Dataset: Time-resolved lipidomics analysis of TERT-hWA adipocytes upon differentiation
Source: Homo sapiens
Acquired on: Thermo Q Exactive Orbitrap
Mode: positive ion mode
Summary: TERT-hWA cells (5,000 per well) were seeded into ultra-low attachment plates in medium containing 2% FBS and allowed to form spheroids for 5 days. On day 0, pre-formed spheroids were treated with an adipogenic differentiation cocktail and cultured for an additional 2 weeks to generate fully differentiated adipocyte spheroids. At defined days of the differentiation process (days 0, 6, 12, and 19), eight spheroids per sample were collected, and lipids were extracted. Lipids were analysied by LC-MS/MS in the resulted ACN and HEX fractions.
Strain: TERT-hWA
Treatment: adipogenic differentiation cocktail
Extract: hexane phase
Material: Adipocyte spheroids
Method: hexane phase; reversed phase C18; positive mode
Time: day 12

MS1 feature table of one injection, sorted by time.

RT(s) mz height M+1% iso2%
1066 299.110 1.9e5 - -
1066 379.917 1.8e5 - -
1066 865.662 1.3e5 - -
1066 918.757 1.2e5 69 -
1066 469.330 7.3e4 - -
1066 264.929 6.9e4 - -
1066 567.322 6.7e4 - -
1066 350.987 6.3e4 - -
1066 588.553 5.9e4 - -
1066 415.273 5.8e4 - -
1066 560.522 5.6e4 - -
1066 408.231 5.2e4 - -
1066 470.813 5.2e4 - -
1066 262.165 4.6e4 - -
1068 383.204 2.9e5 - -
1068 410.857 2.1e5 - -
1068 447.905 1.8e5 - -
1068 553.460 1.5e5 - -
1068 773.607 1.4e5 - -
1068 515.892 1.3e5 - -
1068 614.819 1.3e5 - -
1068 309.204 1.2e5 - -
1068 425.215 7.2e4 - -
1068 686.440 6.8e4 - -
1068 269.136 6.4e4 - -
1068 400.828 5.7e4 - -
1068 389.254 5.3e4 - -
1068 499.906 5.3e4 - -
1068 921.752 5.1e4 - -
1071 835.680 1.5e5 61 -
1071 505.864 1.1e5 - -
1071 481.285 6.7e4 - -
1071 468.816 5.4e4 - -
1071 408.917 5.0e4 - -
1074 922.784 3.3e5 - -
1074 284.910 2.1e5 - -
1074 315.178 9.0e4 - -
1074 430.244 7.7e4 - -
1074 927.797 5.9e4 - -
1074 274.202 4.7e4 - -
1074 349.060 4.6e4 - -
1076 831.725 1.6e5 - -
1076 369.888 1.2e5 - -
1076 924.792 9.3e4 - -
1076 352.248 5.9e4 - -
1079 363.253 8.0e4 - -
1079 270.978 5.3e4 - -
1079 252.181 5.2e4 - -
1082 726.659 3.1e5 57 -
1082 457.277 1.4e5 - -
1082 922.841 1.0e5 - -
1082 318.191 7.4e4 - -
1082 429.319 6.2e4 - -
1084 830.723 3.1e5 - -
1084 868.789 2.8e5 38 -
1084 801.695 2.4e5 - -
1084 1017.606 2.0e5 57 -
1084 584.474 1.2e5 - -
1084 925.782 1.0e5 - -
1084 313.236 7.3e4 - -
1084 497.425 6.8e4 - -
1087 908.653 2.6e5 49 -
1087 802.700 2.4e5 - -
1087 1095.635 2.0e5 - -
1087 949.626 1.9e5 70 -
1087 880.738 1.5e5 - -
1087 284.267 1.1e5 - -
1087 344.105 9.3e4 - -
1087 356.388 7.6e4 - -
1087 478.179 7.4e4 - -
1087 251.128 6.8e4 - -
1087 305.252 6.7e4 - -
1087 251.164 6.1e4 - -
1090 920.824 2.5e5 64 -
1090 575.504 1.6e5 - -
1090 884.684 1.5e5 - -
1090 441.788 8.4e4 - -
1090 265.180 7.2e4 - -
1090 290.284 6.1e4 - -
1092 295.227 1.1e5 - -
1092 256.176 1.0e5 - -
1092 272.149 8.3e4 - -
1092 332.206 7.2e4 - -
1092 889.763 6.7e4 - -
1092 460.306 5.7e4 - -
1095 792.588 3.7e5 - -
1095 856.739 3.1e5 76 -
1095 862.748 1.8e5 49 -
1095 1137.600 1.0e5 - -
1095 253.216 7.3e4 - -
1095 269.175 6.8e4 - -
1095 271.227 6.2e4 - -
1095 300.217 6.1e4 - -
1098 908.790 2.0e5 74 -
1098 495.441 1.8e5 - -
1098 844.654 1.8e5 - -
1098 293.197 1.3e5 - -
1098 844.805 1.2e5 - -
1098 462.147 8.9e4 - -
1098 443.334 8.5e4 - -
1098 626.236 7.4e4 - -
1098 409.372 7.1e4 - -
1098 263.081 5.3e4 - -
1101 1001.626 2.8e5 72 -
1101 493.425 2.2e5 - -
1101 1069.611 2.2e5 59 -
1101 562.366 2.0e5 35 -
1101 991.597 1.5e5 - -
1101 923.609 1.4e5 83 -
1101 644.495 9.9e4 - -
1101 836.731 9.7e4 - -
1101 829.605 8.3e4 - -
1103 836.769 3.5e5 50 -
1103 766.620 3.3e5 - -
1103 889.668 3.1e5 58 -
1103 313.366 2.0e5 - -
1103 928.832 1.9e5 72 -
1103 582.510 1.1e5 - -
1103 931.759 1.0e5 - -
1103 352.306 9.8e4 - -
1103 257.190 7.8e4 - -
1103 252.997 7.0e4 - -
1103 613.183 6.7e4 - -
1106 560.423 1.1e5 - -
1106 1187.939 7.4e4 - -
1106 915.818 7.2e4 - -
1109 255.196 8.9e4 - -
1109 332.331 6.2e4 - -
1111 324.275 2.0e5 - -
1111 941.700 1.9e5 62 -
1111 949.803 1.1e5 - -
1111 315.178 9.3e4 - -
1111 761.606 9.0e4 - -
1111 261.131 8.1e4 - -
1111 687.203 6.6e4 - -
1114 882.752 2.3e5 60 -
1114 769.634 1.2e5 - -
1114 403.233 1.1e5 - -
1114 795.649 1.1e5 61 -
1114 305.252 7.9e4 - -
1114 370.129 7.5e4 - -
1114 264.928 6.5e4 - -
1114 719.853 5.7e4 - -
1117 416.374 1.0e5 - -
1117 475.415 8.4e4 - -
1117 363.252 7.4e4 - -
1117 366.264 6.7e4 - -
1117 352.248 6.3e4 - -
1119 702.864 1.9e5 - -
1119 478.389 1.8e5 - -
1119 978.847 1.6e5 - -
1119 750.794 8.6e4 - -
1119 916.833 7.7e4 - -
1119 887.712 7.5e4 - -
1119 335.221 7.1e4 - -
1119 465.377 6.7e4 - -
1119 285.242 6.2e4 - -
1119 646.459 5.4e4 - -
1122 492.405 3.0e5 - -
1122 982.728 2.9e5 - -
1122 692.834 2.0e5 - -
1122 908.769 1.6e5 81 -
1122 269.248 1.2e5 - -
1122 372.066 1.1e5 - -
1122 828.810 9.4e4 - -
1122 755.696 9.4e4 - -
1122 386.152 9.0e4 - -
1122 406.280 7.8e4 - -
1122 651.866 7.1e4 - -
1122 313.236 6.8e4 - -
1125 431.917 8.1e4 - -
1125 548.829 8.0e4 - -
1125 770.634 6.1e4 - -
1127 354.894 1.9e5 - -
1127 311.929 1.4e5 - -
1127 437.875 1.3e5 - -
1127 505.863 1.1e5 - -
1127 369.888 1.0e5 - -
1127 587.549 7.7e4 - -
1127 694.833 7.0e4 - -
1127 641.838 6.7e4 - -
1127 261.110 6.6e4 - -
1127 684.803 6.6e4 - -
1127 425.215 6.3e4 - -
1130 634.876 2.7e5 - -
1130 358.201 2.7e5 26 -
1130 576.535 2.2e5 41 -
1130 946.785 2.0e5 60 -
1130 464.374 1.7e5 - -
1130 490.870 1.3e5 - -
1130 515.892 1.3e5 - -
1130 546.832 1.3e5 - -
1130 708.513 1.3e5 49 -
1130 770.852 1.2e5 - -
1130 614.819 1.1e5 - -
1130 265.216 9.2e4 - -
1130 626.845 9.0e4 - -
1130 972.801 8.6e4 - -
1130 380.279 8.3e4 - -
1130 332.279 8.2e4 - -
